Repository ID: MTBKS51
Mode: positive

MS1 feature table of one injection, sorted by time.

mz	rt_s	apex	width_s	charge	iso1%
291.249	970	6.0e1	37	-	-
920.688	970	5.5e1	9	1	78
472.468	970	4.8e1	5	-	-
432.344	970	4.6e1	7	-	-
599.508	971	9.2e1	4	-	-
513.510	971	7.5e1	14	-	-
355.293	971	6.5e1	15	-	-
371.271	971	5.8e1	5	-	-
352.299	971	5.4e1	13	-	-
744.556	971	5.1e1	3	-	-
406.331	971	4.7e1	5	-	-
389.284	971	4.4e1	4	-	-
739.650	971	4.1e1	5	-	-
395.335	971	4.1e1	3	-	-
145.956	971	3.6e1	7	-	-
401.282	971	1.5e2	48	-	-
366.310	971	9.9e1	23	-	-
688.655	971	8.6e1	6	-	-
338.332	971	6.9e1	9	-	-
442.423	971	5.8e1	11	-	-
528.536	971	5.8e1	14	-	-
716.671	971	5.7e1	11	-	-
653.643	971	5.0e1	3	-	-
728.560	971	4.7e1	3	-	-
691.680	971	4.5e1	4	-	-
410.342	972	1.5e2	8	-	-
449.367	972	1.1e2	9	-	-
505.434	972	1.1e2	6	-	-
672.608	972	1.0e2	4	-	-
467.419	972	9.8e1	3	-	-
527.522	972	9.0e1	23	-	-
434.364	972	6.4e1	3	-	-
707.474	972	6.0e1	4	-	-
605.567	972	1.4e2	4	-	-
589.526	972	1.4e2	4	-	-
571.465	972	1.3e2	25	-	-
217.104	972	5.8e1	15	-	-
349.286	972	4.4e1	8	-	-
711.589	972	4.1e1	6	-	-
483.458	973	9.2e1	13	-	-
409.348	973	5.7e1	5	-	-
747.543	973	5.7e1	6	-	-
556.445	973	1.4e2	5	-	-
652.643	973	1.1e2	8	-	-
658.611	973	1.0e2	25	-	-
654.577	973	1.0e2	5	-	-
461.377	973	9.2e1	5	-	-
411.349	973	8.3e1	10	-	-
629.565	973	7.9e1	6	-	-
514.420	973	7.9e1	15	-	-
675.623	973	7.8e1	9	-	-
499.384	973	7.8e1	14	-	-
706.703	973	4.7e1	5	-	-
687.629	973	4.5e1	3	-	-
730.531	973	4.1e1	5	-	-
410.346	974	1.5e2	16	-	-
533.471	974	1.1e2	11	-	-
459.345	974	1.1e2	3	-	-
422.360	974	8.4e1	11	-	-
584.591	974	5.7e1	12	-	-
669.563	974	5.7e1	4	-	-
457.340	974	5.5e1	6	-	-
341.276	974	3.6e1	4	-	-
628.544	974	1.5e2	5	-	-
545.465	974	1.2e2	6	-	-
502.412	974	1.1e2	12	-	-
497.476	974	9.6e1	5	-	-
453.405	974	8.5e1	7	-	-
501.410	974	7.9e1	7	-	-
570.582	974	6.7e1	7	-	-
182.962	974	5.9e1	8	-	-
402.282	974	5.0e1	17	-	-
385.274	974	4.1e1	7	-	-
610.176	974	3.7e1	5	-	-
581.570	975	1.5e2	5	-	-
498.387	975	1.4e2	84	-	-
435.359	975	9.4e1	6	-	-
273.165	975	8.9e1	30	-	-
540.423	975	7.4e1	25	-	-
568.447	975	7.0e1	8	-	-
433.339	975	6.9e1	10	-	-
653.543	975	6.0e1	7	-	-
724.619	975	5.9e1	3	-	-
790.572	975	4.7e1	11	-	-
531.425	975	1.5e2	5	-	-
525.495	975	1.5e2	4	-	-
475.388	975	9.3e1	15	-	-
443.326	975	8.6e1	6	-	-
380.319	975	8.4e1	9	-	-
500.404	975	8.1e1	26	-	-
501.398	975	7.8e1	6	-	-
415.297	975	7.3e1	17	-	-
625.514	975	7.1e1	6	-	-
702.671	975	6.7e1	12	-	-
665.657	975	5.8e1	7	-	-
691.665	975	5.6e1	4	-	-
730.681	975	4.5e1	5	-	-
619.576	976	1.2e2	10	-	-
517.430	976	1.1e2	15	-	-
513.401	976	9.9e1	27	-	-
700.544	976	7.7e1	9	-	-
411.357	976	7.5e1	10	-	-
541.425	976	7.4e1	11	-	-
371.091	976	5.6e1	4	-	-
710.620	976	5.4e1	4	-	-
720.711	976	4.3e1	4	-	-
611.172	976	4.3e1	5	-	-
243.882	976	3.9e1	7	-	-
485.376	976	1.3e2	35	-	-
463.384	976	1.1e2	11	-	-
654.568	976	9.7e1	5	-	-
642.191	976	8.2e1	3	-	-
645.593	976	8.0e1	7	-	-
651.643	976	7.0e1	5	-	-
703.531	976	6.5e1	3	-	-
697.425	977	1.5e2	5	1	49
503.413	977	1.1e2	8	-	-
685.506	977	7.5e1	5	-	-
673.616	977	6.6e1	3	-	-
499.498	977	6.2e1	3	-	-
143.961	977	6.0e1	21	-	-
511.483	977	1.5e2	20	-	-
454.364	977	1.4e2	6	-	-
633.584	977	1.3e2	6	-	-
409.345	977	6.6e1	8	-	-
514.515	977	5.9e1	10	-	-
457.347	977	5.4e1	4	-	-
420.346	977	4.5e1	13	-	-
479.419	978	1.2e2	39	-	-
621.595	978	1.1e2	7	-	-
527.419	978	1.1e2	18	-	-
447.353	978	9.4e1	10	-	-
461.369	978	9.3e1	9	-	-
435.352	978	8.8e1	6	-	-
454.431	978	8.1e1	4	-	-
668.582	978	7.9e1	5	-	-
746.552	978	7.5e1	3	-	-
555.437	978	6.5e1	3	-	-
641.554	978	6.2e1	5	-	-
349.287	978	4.6e1	6	-	-
431.325	978	3.7e1	4	-	-
587.505	978	1.2e2	4	-	-
617.563	978	1.0e2	4	-	-
676.652	978	9.6e1	8	-	-
515.413	978	8.6e1	17	-	-
690.665	978	8.0e1	6	-	-
655.560	978	7.8e1	8	-	-
703.511	978	6.1e1	4	-	-
964.695	978	5.6e1	6	-	-
368.301	978	5.4e1	13	-	-
689.650	978	5.4e1	6	-	-
428.409	978	4.8e1	4	-	-
679.428	978	4.1e1	9	-	-
674.632	979	1.2e2	8	1	58
423.352	979	9.5e1	8	-	-
460.362	979	6.4e1	5	-	-
393.310	979	5.6e1	5	-	-
610.504	979	5.5e1	4	-	-
697.594	979	4.3e1	5	-	-
658.492	979	1.4e2	7	-	-
467.421	979	9.8e1	4	-	-
631.576	979	9.6e1	10	-	-
569.454	979	7.0e1	5	-	-
217.104	979	5.8e1	11	-	-
969.643	979	5.2e1	5	1	67
509.465	980	1.5e2	11	-	-
633.575	980	1.3e2	5	-	-
379.299	980	1.3e2	16	-	-
610.606	980	1.2e2	4	-	-
638.631	980	1.2e2	23	-	-
609.581	980	1.1e2	5	-	-
422.362	980	7.4e1	8	-	-
542.550	980	7.0e1	7	-	-
408.349	980	6.8e1	7	-	-
434.364	980	6.4e1	12	-	-
665.640	980	5.8e1	5	-	-
679.661	980	5.4e1	5	-	-
291.248	980	5.3e1	2	-	-
349.281	980	4.1e1	3	-	-
406.333	980	3.8e1	7	-	-
667.671	980	3.5e1	3	-	-
920.664	980	1.4e2	6	1	65
487.371	980	1.1e2	13	-	-
439.377	980	9.4e1	5	-	-
483.448	980	9.3e1	9	-	-
499.496	980	6.1e1	17	-	-
716.527	980	5.8e1	5	-	-
352.301	980	4.2e1	4	-	-
529.417	981	1.4e2	10	-	-
449.372	981	9.3e1	9	-	-
436.376	981	8.4e1	16	-	-
696.610	981	7.9e1	21	-	-
921.666	981	7.3e1	9	1	50
554.433	981	6.8e1	11	-	-
429.308	981	6.7e1	5	-	-
700.656	981	6.4e1	6	-	-
630.450	981	5.1e1	6	-	-
467.339	981	3.9e1	3	-	-
584.489	981	1.3e2	4	-	-
617.463	981	7.1e1	7	-	-
